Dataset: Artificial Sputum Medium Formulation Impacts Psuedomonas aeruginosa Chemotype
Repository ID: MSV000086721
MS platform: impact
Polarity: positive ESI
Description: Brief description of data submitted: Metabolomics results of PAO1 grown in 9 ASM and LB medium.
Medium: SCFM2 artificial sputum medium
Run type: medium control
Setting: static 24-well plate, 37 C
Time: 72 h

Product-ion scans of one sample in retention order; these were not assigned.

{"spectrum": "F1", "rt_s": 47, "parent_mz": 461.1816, "mz": [117.0546, 136.0611, 137.0649, 210.0787, 252.1080], "intensity": [4, 100, 6, 11, 19]}

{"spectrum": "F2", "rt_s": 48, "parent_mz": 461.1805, "mz": [136.0616, 137.0653, 210.0788, 252.1084, 253.1119], "intensity": [100, 6, 13, 24, 4]}

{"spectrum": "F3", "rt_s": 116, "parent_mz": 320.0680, "mz": [81.0353, 98.9758, 110.0712, 129.1024, 136.0611, 137.0654, 155.0797, 155.9740, 158.9964, 171.0752, 177.0079, 179.0022, 197.1282, 314.1743], "intensity": [8, 6, 7, 19, 100, 18, 5, 7, 4, 4, 5, 5, 4, 4]}

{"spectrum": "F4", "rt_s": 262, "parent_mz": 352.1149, "mz": [84.0830, 87.0273, 104.1055, 107.0850, 176.9649, 184.0714, 194.0367, 202.0856, 213.0423, 271.0840, 313.0201, 334.1018, 335.1140, 352.1160], "intensity": [14, 6, 6, 6, 6, 11, 5, 6, 6, 6, 6, 26, 8, 100]}

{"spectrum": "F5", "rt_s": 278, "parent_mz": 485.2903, "mz": [158.0795, 199.1474, 209.1312, 213.1632, 225.1639, 227.1430, 241.1952, 319.2405, 337.2519, 338.2555, 412.2849, 413.2863, 430.2949, 470.2874], "intensity": [14, 9, 17, 14, 8, 19, 8, 33, 54, 14, 100, 33, 17, 19]}

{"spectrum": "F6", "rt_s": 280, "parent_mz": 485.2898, "mz": [158.0811, 199.1475, 213.1617, 227.1426, 227.1785, 319.2409, 320.2443, 337.2521, 338.2554, 412.2839, 413.2852, 430.2978, 431.2983, 470.2869], "intensity": [14, 8, 8, 14, 9, 17, 8, 57, 11, 100, 26, 9, 9, 10]}

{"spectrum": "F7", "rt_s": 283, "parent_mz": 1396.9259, "mz": [412.2842, 413.2876, 430.2947, 431.2979, 448.3052, 449.3083, 466.3157, 467.3193, 468.3226, 931.6230, 932.6263, 933.6299], "intensity": [26, 7, 44, 11, 35, 8, 100, 25, 4, 29, 16, 5]}

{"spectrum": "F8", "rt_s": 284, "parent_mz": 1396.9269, "mz": [412.2852, 413.2882, 430.2953, 431.2987, 448.3060, 449.3093, 466.3166, 467.3196, 468.3227, 931.6251, 932.6286, 933.6307], "intensity": [36, 10, 56, 14, 40, 10, 100, 26, 4, 27, 15, 5]}

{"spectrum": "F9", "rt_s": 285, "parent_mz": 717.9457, "mz": [158.0810, 319.2423, 337.2530, 338.2570, 412.2846, 413.2888, 430.2956, 431.2957, 448.3089, 466.3166, 485.7926, 504.2628, 505.2677, 506.2667], "intensity": [7, 5, 19, 4, 59, 22, 37, 7, 8, 7, 5, 100, 29, 6]}

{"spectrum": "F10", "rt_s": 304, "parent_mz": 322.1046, "mz": [98.9755, 102.1090, 104.9917, 128.0645, 145.0460, 154.9377, 165.0344, 184.0735, 198.8981, 214.0868, 258.0357, 268.0930, 275.2316, 322.1043], "intensity": [12, 6, 7, 5, 7, 5, 5, 5, 7, 7, 5, 6, 7, 100]}

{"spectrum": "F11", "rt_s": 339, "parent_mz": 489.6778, "mz": [268.0963, 269.0980, 280.0635, 298.0748, 305.0809, 314.0848, 319.0971, 328.1009, 333.1118, 334.1141, 342.1171, 343.1199, 370.0961, 489.6767], "intensity": [26, 4, 6, 3, 15, 15, 31, 29, 100, 10, 56, 5, 5, 10]}

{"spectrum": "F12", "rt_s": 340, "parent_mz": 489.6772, "mz": [268.0959, 269.0989, 298.0739, 305.0800, 314.0846, 319.0958, 320.0983, 328.1013, 333.1111, 334.1141, 342.1167, 343.1189, 370.0954, 489.6775], "intensity": [26, 5, 4, 16, 13, 34, 3, 27, 100, 11, 69, 6, 6, 10]}

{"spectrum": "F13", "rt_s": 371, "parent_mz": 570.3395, "mz": [184.0725, 185.0757, 210.0896, 226.0855, 239.0932, 299.1147], "intensity": [100, 11, 12, 4, 12, 3]}

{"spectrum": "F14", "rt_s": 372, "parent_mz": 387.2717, "mz": [97.0755, 98.9855, 100.0402, 107.0494, 115.0884, 226.1542, 234.2224, 246.1502, 258.0226, 286.0332, 309.1404, 316.0829, 369.1039, 387.2708], "intensity": [4, 15, 3, 4, 4, 3, 3, 4, 3, 5, 4, 3, 4, 100]}

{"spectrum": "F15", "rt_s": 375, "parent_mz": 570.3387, "mz": [104.1066, 112.0266, 184.0723, 185.0755, 226.0836, 239.0912, 256.0934, 282.1125, 299.1120, 300.1167, 312.1212, 354.1623, 394.1943, 412.2113], "intensity": [24, 3, 100, 13, 5, 5, 10, 3, 15, 3, 3, 3, 5, 7]}

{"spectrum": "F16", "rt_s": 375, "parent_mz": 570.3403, "mz": [86.0961, 104.1071, 184.0723, 185.0759, 222.0890, 239.0925, 256.0941, 299.1129, 312.1183, 368.1797, 383.2090, 412.2089, 428.2019], "intensity": [4, 12, 100, 10, 5, 4, 8, 14, 9, 4, 3, 4, 4]}

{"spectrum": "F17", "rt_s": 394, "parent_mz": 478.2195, "mz": [136.0646, 149.1032, 186.1535, 203.1075, 210.0802, 247.1321, 265.0036, 284.0639, 296.2977, 428.3264, 432.1761, 440.9626, 452.2578, 478.2214], "intensity": [7, 4, 4, 5, 4, 4, 4, 4, 4, 4, 5, 4, 4, 100]}

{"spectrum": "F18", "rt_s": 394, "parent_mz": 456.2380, "mz": [100.0088, 117.0918, 121.1049, 150.0677, 211.0995, 243.1045, 267.0888, 314.2773, 392.1859, 393.1864, 394.1867, 410.1974, 411.2018, 412.2120], "intensity": [3, 3, 3, 3, 7, 3, 5, 4, 62, 22, 4, 100, 21, 3]}

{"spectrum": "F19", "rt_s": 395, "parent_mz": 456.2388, "mz": [133.0272, 155.0767, 168.0818, 197.0768, 210.0800, 211.1002, 287.1471, 312.0454, 312.1276, 317.1428, 392.1837, 393.1939, 410.1975, 411.1993], "intensity": [5, 5, 6, 8, 8, 6, 5, 6, 10, 6, 97, 31, 100, 19]}

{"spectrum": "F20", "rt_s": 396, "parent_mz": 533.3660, "mz": [123.0477, 140.0688, 180.0756, 181.0848, 184.0741, 251.0477, 267.1219, 282.0456, 287.0780, 311.0063, 363.1707, 419.2323, 495.2724, 533.3656], "intensity": [2, 1, 2, 2, 4, 2, 2, 2, 1, 2, 2, 1, 2, 100]}

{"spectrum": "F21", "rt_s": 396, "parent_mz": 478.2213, "mz": [159.0443, 179.1808, 184.0718, 199.1467, 211.0248, 232.0566, 252.0490, 261.1428, 265.2519, 278.2483, 317.6804, 339.2909, 379.1311, 478.2199], "intensity": [5, 5, 11, 6, 4, 8, 7, 5, 5, 5, 5, 13, 6, 100]}

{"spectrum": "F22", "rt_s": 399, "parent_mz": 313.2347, "mz": [91.0513, 112.9903, 129.0714, 133.1016, 141.0412, 141.0542, 146.0630, 157.0830, 213.1065, 266.0532, 268.0965, 269.1046, 305.2376, 313.2342], "intensity": [6, 5, 6, 7, 5, 8, 10, 5, 5, 6, 26, 8, 11, 100]}

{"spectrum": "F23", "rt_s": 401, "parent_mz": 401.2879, "mz": [104.1086, 133.1032, 184.0742, 216.9504, 240.1030, 257.1064, 260.1234, 283.2623, 296.2674, 311.3006, 321.2064, 347.1869, 399.2476, 401.2869], "intensity": [3, 3, 2, 3, 4, 4, 3, 12, 4, 3, 2, 3, 3, 100]}

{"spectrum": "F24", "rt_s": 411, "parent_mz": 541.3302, "mz": [104.1066, 105.1107, 121.1014, 146.9817, 184.0740, 339.2905, 441.2392, 485.2644, 486.2672, 504.3386, 511.7841, 541.3331], "intensity": [47, 4, 3, 29, 8, 23, 5, 100, 18, 4, 5, 5]}

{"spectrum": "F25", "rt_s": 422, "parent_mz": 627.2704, "mz": [238.0842, 266.0804, 268.0964, 269.1003, 312.1234, 358.2393, 525.8909, 535.1861, 536.1987, 537.1985, 547.3798, 581.2285, 582.2318, 627.2687], "intensity": [18, 11, 32, 10, 7, 10, 8, 54, 14, 7, 17, 100, 26, 42]}

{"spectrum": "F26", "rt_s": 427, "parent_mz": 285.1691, "mz": [83.0857, 111.9583, 118.9975, 121.0138, 122.0129, 123.0094, 131.9507, 137.0095, 139.0940, 152.0679, 153.0035, 186.0564, 191.1593, 201.8374], "intensity": [5, 5, 18, 100, 9, 5, 4, 37, 4, 5, 6, 10, 5, 6]}

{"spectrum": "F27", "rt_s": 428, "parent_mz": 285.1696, "mz": [102.0945, 104.9822, 108.0880, 121.0137, 122.0126, 123.0122, 135.0301, 137.0101, 138.0066, 149.9579, 153.0055, 155.0189, 161.0203, 203.0925], "intensity": [6, 5, 6, 100, 9, 7, 6, 37, 6, 5, 11, 7, 6, 8]}

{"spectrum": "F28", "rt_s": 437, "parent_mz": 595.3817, "mz": [142.0620, 184.0735, 209.0798, 217.0732, 219.1211, 222.1566, 238.0545, 251.0678, 251.9717, 266.9262, 335.1890, 377.1441, 593.7155, 595.3821], "intensity": [3, 3, 4, 3, 3, 3, 3, 3, 3, 3, 3, 4, 3, 100]}

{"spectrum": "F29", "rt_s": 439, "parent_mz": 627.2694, "mz": [209.0843, 238.0826, 265.0721, 266.0788, 267.0870, 268.0965, 269.0995, 314.1384, 535.1858, 536.1908, 579.2151, 581.2298, 582.2356, 627.2700], "intensity": [11, 13, 20, 21, 18, 100, 20, 26, 68, 26, 21, 87, 30, 23]}

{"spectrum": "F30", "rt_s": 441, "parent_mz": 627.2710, "mz": [184.0749, 209.0833, 211.0997, 242.1150, 265.0704, 267.0873, 268.0967, 269.0988, 314.1382, 535.1871, 536.1899, 581.2294, 582.2303, 627.2670], "intensity": [14, 16, 14, 13, 11, 24, 100, 28, 13, 48, 25, 78, 33, 19]}

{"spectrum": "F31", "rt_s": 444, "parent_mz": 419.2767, "mz": [119.0881, 142.0612, 148.0572, 162.9997, 189.1663, 206.0752, 210.0837, 257.0728, 317.1446, 375.2022, 419.2766], "intensity": [6, 16, 7, 7, 7, 6, 7, 6, 6, 5, 100]}

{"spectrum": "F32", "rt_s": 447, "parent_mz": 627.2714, "mz": [211.0983, 239.0912, 242.1135, 265.0721, 267.0895, 268.0970, 312.1243, 314.1384, 316.1496, 525.8950, 579.2182, 581.2264, 582.2300, 627.2711], "intensity": [33, 13, 10, 13, 30, 43, 27, 46, 15, 10, 19, 100, 26, 47]}

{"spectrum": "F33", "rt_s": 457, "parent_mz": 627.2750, "mz": [211.0975, 242.1177, 265.0701, 268.0952, 270.1132, 312.1227, 313.1269, 314.1382, 315.1449, 525.8998, 581.2284, 582.2354, 583.2442, 627.2701], "intensity": [29, 16, 8, 16, 33, 100, 22, 21, 15, 10, 68, 24, 12, 33]}

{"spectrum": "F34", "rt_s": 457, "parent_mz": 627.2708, "mz": [211.0974, 242.1173, 266.0768, 267.0902, 268.0961, 270.1125, 312.1224, 313.1253, 314.1389, 315.1438, 316.1489, 581.2287, 582.2349, 627.2737], "intensity": [30, 14, 9, 16, 31, 36, 100, 24, 47, 20, 9, 67, 32, 60]}

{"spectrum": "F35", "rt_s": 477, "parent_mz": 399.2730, "mz": [111.0780, 127.1525, 136.0609, 149.0951, 150.9773, 179.1829, 192.1291, 232.0954, 239.1176, 259.1288, 268.0981, 281.1077, 296.2946, 399.2727], "intensity": [9, 4, 4, 4, 4, 4, 3, 4, 4, 7, 4, 4, 6, 100]}

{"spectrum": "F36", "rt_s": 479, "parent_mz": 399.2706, "mz": [90.0566, 105.0685, 111.0449, 118.0869, 121.0963, 123.0075, 123.1187, 159.1003, 200.0741, 209.0798, 311.3034, 315.1880, 370.7571, 399.2714], "intensity": [6, 5, 9, 5, 6, 6, 11, 6, 9, 7, 7, 6, 7, 100]}

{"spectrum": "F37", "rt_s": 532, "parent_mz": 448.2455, "mz": [107.0869, 127.0955, 135.1177, 149.0224, 155.0687, 183.0816, 184.8882, 210.0878, 213.1431, 251.0446, 260.9796, 288.1806, 372.1769, 448.2482], "intensity": [4, 4, 4, 4, 5, 5, 4, 5, 4, 13, 3, 4, 3, 100]}

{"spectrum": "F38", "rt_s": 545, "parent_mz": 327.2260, "mz": [98.9834, 137.1296, 145.0993, 153.0739, 167.0978, 175.0100, 181.0786, 184.2064, 186.2182, 187.2248, 191.0289, 210.0791, 286.9848, 327.2245], "intensity": [31, 24, 23, 23, 34, 24, 24, 52, 100, 30, 29, 45, 25, 98]}

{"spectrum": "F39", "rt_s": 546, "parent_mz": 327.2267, "mz": [91.0529, 98.9859, 111.0809, 152.0610, 184.8906, 186.2228, 188.1375, 202.0901, 210.0177, 210.0732, 217.1964, 273.9561, 303.1882, 327.2306], "intensity": [43, 79, 38, 43, 71, 58, 49, 44, 53, 53, 53, 39, 39, 100]}

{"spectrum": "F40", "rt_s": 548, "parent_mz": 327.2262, "mz": [71.0864, 98.9868, 109.0675, 123.0444, 125.0592, 136.0622, 175.0162, 186.2209, 187.2207, 210.0794, 229.1020, 284.2979, 294.1798, 327.2262], "intensity": [17, 18, 16, 19, 22, 27, 30, 91, 15, 25, 19, 27, 15, 100]}

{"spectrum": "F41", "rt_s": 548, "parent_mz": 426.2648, "mz": [211.0995, 312.1247, 380.2223, 381.2259, 382.2318], "intensity": [4, 11, 100, 28, 4]}

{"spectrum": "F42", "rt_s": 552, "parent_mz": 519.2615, "mz": [113.0622, 171.1034, 184.0699, 210.0783, 227.1292, 232.0615, 237.1109, 307.1132, 364.1801, 365.1733, 480.2691, 481.2454, 483.3720, 519.2609], "intensity": [3, 11, 4, 6, 4, 3, 3, 3, 4, 4, 7, 5, 3, 100]}

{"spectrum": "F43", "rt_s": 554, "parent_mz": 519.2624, "mz": [123.0432, 134.0623, 179.0716, 201.0046, 232.0617, 245.1366, 254.1156, 255.0575, 339.1930, 365.2639, 381.3046, 420.2358, 488.4399, 519.2611], "intensity": [5, 3, 3, 2, 2, 3, 5, 2, 3, 2, 4, 3, 2, 100]}

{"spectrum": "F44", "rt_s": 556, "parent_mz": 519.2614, "mz": [123.0397, 140.0688, 159.0643, 196.9929, 219.1309, 364.1732, 381.3072, 403.1937, 419.2374, 463.3094, 479.2934, 504.3386, 517.2629, 519.2619], "intensity": [2, 3, 2, 2, 2, 4, 2, 2, 3, 3, 2, 2, 2, 100]}

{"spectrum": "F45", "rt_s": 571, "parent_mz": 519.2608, "mz": [95.0861, 121.1027, 162.9956, 170.0467, 184.0737, 256.2020, 308.1201, 363.1714, 364.1696, 485.0343, 504.5885, 517.3716, 517.4271, 519.2610], "intensity": [2, 1, 1, 1, 2, 2, 2, 3, 2, 2, 2, 1, 2, 100]}

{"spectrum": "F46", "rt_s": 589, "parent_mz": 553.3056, "mz": [251.0474, 252.2664, 264.2685, 298.3452, 307.1097, 363.1714, 364.1766, 365.2032, 413.2659, 419.2348, 550.6280, 551.3970, 551.6319, 553.3066], "intensity": [6, 2, 12, 2, 4, 9, 3, 2, 2, 4, 8, 6, 49, 100]}

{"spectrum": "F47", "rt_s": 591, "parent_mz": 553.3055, "mz": [251.0490, 260.1716, 264.2662, 282.2798, 307.1104, 363.1711, 364.1803, 413.2668, 419.2375, 510.2810, 550.6241, 551.3549, 551.6307, 553.3028], "intensity": [8, 6, 18, 14, 14, 31, 10, 8, 9, 6, 15, 12, 100, 68]}

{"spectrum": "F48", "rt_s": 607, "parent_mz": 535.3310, "mz": [251.0451, 282.2787, 299.3059, 307.1088, 308.1125, 363.1714, 364.1759, 419.2344, 420.2393, 441.2162, 475.2937, 476.3063, 497.2794, 498.2848], "intensity": [16, 11, 4, 44, 10, 100, 26, 29, 9, 7, 7, 3, 54, 8]}

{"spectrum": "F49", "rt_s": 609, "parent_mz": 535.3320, "mz": [251.0463, 282.2810, 307.1085, 308.1139, 363.1718, 364.1769, 365.1788, 419.2329, 420.2372, 441.2154, 475.2963, 476.3014, 497.2804, 498.2842], "intensity": [16, 7, 34, 10, 100, 22, 3, 33, 9, 7, 10, 3, 59, 8]}

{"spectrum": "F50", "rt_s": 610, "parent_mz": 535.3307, "mz": [251.0455, 282.2778, 307.1085, 308.1143, 363.1714, 364.1750, 419.2328, 420.2394, 441.2196, 475.2997, 497.2790, 498.2840], "intensity": [13, 11, 35, 10, 100, 21, 32, 8, 7, 8, 47, 9]}

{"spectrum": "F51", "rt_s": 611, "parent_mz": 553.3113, "mz": [251.0453, 307.1096, 308.1133, 363.1719, 364.1757, 419.2356, 420.2426, 475.2959, 476.3011, 551.6321], "intensity": [16, 45, 13, 100, 23, 34, 5, 9, 7, 24]}

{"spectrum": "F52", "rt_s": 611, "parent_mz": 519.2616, "mz": [97.0662, 121.1014, 251.0474, 307.1105, 308.1129, 363.1719, 364.1772, 365.1794, 419.2360, 420.2363, 476.3175, 517.3403, 517.3773, 519.2618], "intensity": [2, 2, 5, 5, 9, 8, 14, 4, 7, 8, 4, 3, 2, 100]}

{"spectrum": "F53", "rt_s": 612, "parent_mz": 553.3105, "mz": [232.0597, 251.0462, 264.2700, 298.3412, 307.1105, 308.1108, 363.1708, 364.1756, 419.2347, 420.2390, 475.2957, 550.6271, 551.3544, 551.6335], "intensity": [6, 22, 7, 4, 55, 8, 100, 19, 42, 10, 14, 6, 7, 38]}

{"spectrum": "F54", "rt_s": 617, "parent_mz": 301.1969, "mz": [91.0557, 103.0927, 108.0909, 115.0780, 124.1136, 125.0642, 139.0383, 183.1751, 190.1332, 200.9834, 210.0810, 219.1049, 301.1985], "intensity": [5, 6, 5, 10, 5, 8, 5, 6, 5, 5, 5, 4, 100]}

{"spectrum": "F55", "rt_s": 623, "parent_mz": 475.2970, "mz": [91.0548, 120.0802, 166.0862, 175.0170, 251.0465, 252.0514, 307.1084, 308.1123, 363.1714, 364.1763, 365.1795, 419.2338, 420.2380, 473.3421], "intensity": [4, 10, 14, 4, 100, 12, 92, 15, 93, 16, 5, 14, 4, 4]}

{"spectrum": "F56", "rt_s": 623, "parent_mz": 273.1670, "mz": [113.0974, 138.0543, 159.0762, 175.0637, 212.1490, 232.0558, 255.1775, 273.1667], "intensity": [6, 6, 6, 6, 6, 11, 5, 100]}

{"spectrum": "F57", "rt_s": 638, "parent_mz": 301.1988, "mz": [135.1178, 158.1087, 197.1158, 201.0844, 240.2401, 255.1483, 301.1977], "intensity": [9, 7, 14, 7, 9, 5, 100]}

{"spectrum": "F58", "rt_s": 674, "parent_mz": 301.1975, "mz": [117.0746, 147.0645, 205.1206, 231.0886, 240.2345, 255.1576, 295.7908, 299.1448, 301.1980], "intensity": [7, 5, 6, 8, 10, 6, 7, 5, 100]}

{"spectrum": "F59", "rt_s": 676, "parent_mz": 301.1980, "mz": [81.0730, 157.0433, 177.1633, 253.1398, 256.1595, 283.3260, 299.3432, 301.1978], "intensity": [8, 5, 7, 5, 6, 8, 7, 100]}

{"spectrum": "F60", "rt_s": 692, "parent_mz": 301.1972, "mz": [100.1095, 189.0816, 199.0598, 255.1576, 299.3410, 301.1980], "intensity": [4, 5, 4, 10, 7, 100]}

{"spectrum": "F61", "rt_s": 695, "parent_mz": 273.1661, "mz": [150.0656, 215.1177, 232.0626, 273.1671], "intensity": [4, 5, 13, 100]}

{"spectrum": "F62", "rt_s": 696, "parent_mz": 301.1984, "mz": [137.0575, 301.1976], "intensity": [6, 100]}

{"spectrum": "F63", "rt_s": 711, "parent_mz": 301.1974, "mz": [91.0539, 105.0711, 117.0692, 132.0444, 159.1136, 160.1202, 184.1788, 224.2329, 255.1566, 261.1089, 301.1970], "intensity": [6, 8, 5, 7, 9, 5, 7, 6, 14, 5, 100]}

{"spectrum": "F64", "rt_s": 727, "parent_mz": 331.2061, "mz": [183.0573, 240.2669, 269.9945, 331.2068], "intensity": [5, 5, 5, 100]}

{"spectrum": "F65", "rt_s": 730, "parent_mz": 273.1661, "mz": [175.0637, 200.0651, 232.0614, 273.1659], "intensity": [5, 5, 42, 100]}

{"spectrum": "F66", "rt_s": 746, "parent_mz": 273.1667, "mz": [129.0692, 175.0638, 215.0644, 217.1006, 230.1393, 232.0589, 255.1803, 271.1558, 271.1847, 273.1667], "intensity": [5, 5, 5, 6, 5, 12, 5, 4, 5, 100]}

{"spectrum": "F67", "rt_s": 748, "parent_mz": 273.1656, "mz": [86.0617, 165.0920, 168.0978, 232.0590, 233.0623, 273.1662], "intensity": [5, 6, 5, 23, 10, 100]}

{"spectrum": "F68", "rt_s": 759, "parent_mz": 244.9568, "mz": [80.9496, 82.9482, 104.9950, 114.1446, 124.0882, 162.0532, 162.0711], "intensity": [100, 5, 46, 4, 13, 3, 5]}

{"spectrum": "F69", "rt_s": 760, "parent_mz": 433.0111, "mz": [104.9940, 186.9970, 188.0015, 269.0019], "intensity": [100, 90, 3, 17]}

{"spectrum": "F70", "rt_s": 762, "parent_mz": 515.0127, "mz": [104.9934, 186.9963, 188.0002, 269.0004, 270.0032], "intensity": [54, 100, 3, 50, 4]}

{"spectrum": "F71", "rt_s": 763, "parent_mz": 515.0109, "mz": [104.9929, 186.9955, 187.9989, 268.9995, 270.0033], "intensity": [55, 100, 4, 50, 3]}

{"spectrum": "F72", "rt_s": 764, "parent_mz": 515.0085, "mz": [104.9922, 186.9950, 268.9984, 270.0032], "intensity": [55, 100, 48, 3]}

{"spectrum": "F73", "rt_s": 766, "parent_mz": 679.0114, "mz": [104.9921, 186.9935, 187.9969, 228.9813, 268.9966, 270.0021, 350.9989, 433.0023], "intensity": [9, 45, 3, 3, 100, 9, 9, 15]}

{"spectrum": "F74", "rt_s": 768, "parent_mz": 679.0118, "mz": [104.9921, 186.9939, 187.9967, 268.9969, 270.0012, 351.0013, 433.0021], "intensity": [10, 37, 4, 100, 8, 5, 9]}

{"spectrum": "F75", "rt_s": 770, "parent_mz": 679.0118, "mz": [104.9922, 186.9944, 187.9954, 228.9826, 268.9964, 269.9987, 351.0007, 433.0048], "intensity": [22, 55, 3, 4, 100, 10, 7, 12]}
